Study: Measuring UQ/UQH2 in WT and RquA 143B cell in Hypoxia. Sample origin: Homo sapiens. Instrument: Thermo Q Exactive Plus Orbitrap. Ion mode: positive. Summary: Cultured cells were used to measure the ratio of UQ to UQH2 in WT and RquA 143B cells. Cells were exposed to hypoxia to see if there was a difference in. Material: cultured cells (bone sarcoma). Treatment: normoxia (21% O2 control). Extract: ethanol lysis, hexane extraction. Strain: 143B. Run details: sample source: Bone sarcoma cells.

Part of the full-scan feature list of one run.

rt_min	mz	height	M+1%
9.74	813.694	3.1e6	-
9.74	759.571	1.6e6	-
9.74	768.038	6.0e5	-
9.74	807.576	5.3e5	-
9.74	781.046	5.3e5	-
9.74	761.042	5.3e5	-
9.74	803.690	4.3e5	-
9.74	762.038	4.3e5	52
9.74	792.018	3.2e5	-
9.74	888.507	2.8e5	-
9.74	851.515	2.8e5	-
9.74	827.560	2.3e5	-
9.74	902.523	2.1e5	-
9.74	703.575	3.1e6	50
9.74	815.705	2.0e6	-
9.74	706.554	1.2e6	-
9.74	789.043	9.7e5	63
9.74	776.034	6.6e5	76
9.74	775.039	6.1e5	-
9.74	802.058	5.5e5	-
9.74	779.550	4.6e5	66
9.74	784.034	3.8e5	-
9.74	755.031	3.5e5	56
9.74	800.059	2.8e5	-
9.74	767.044	2.6e5	-
9.74	820.075	2.6e5	76
9.74	814.056	3.4e5	-
9.74	779.028	2.2e5	-
9.74	705.589	2.1e6	-
9.74	817.695	3.3e5	-
9.74	865.509	2.6e5	-
9.75	773.056	2.4e5	-
9.75	815.074	2.2e5	-
9.75	866.665	2.3e5	-
9.76	807.591	2.4e5	-
9.76	749.532	1.6e6	-
9.76	748.622	3.4e6	-
9.76	842.673	2.4e5	-
9.76	848.665	2.4e5	-
9.76	614.623	2.1e5	33
9.77	756.573	2.7e5	-
9.78	749.627	7.9e5	-
9.78	756.560	3.0e5	-
9.78	801.634	5.3e5	-
9.79	764.604	2.6e5	-
9.79	750.539	3.6e5	-
9.83	790.635	3.1e5	-
9.84	761.479	3.2e5	-
9.85	851.490	2.5e5	-
9.88	706.543	6.6e5	-
9.90	749.645	5.4e5	-
9.90	760.469	5.9e5	-
9.91	706.552	6.8e5	-
9.91	749.620	5.5e5	-
9.94	706.550	6.6e5	-
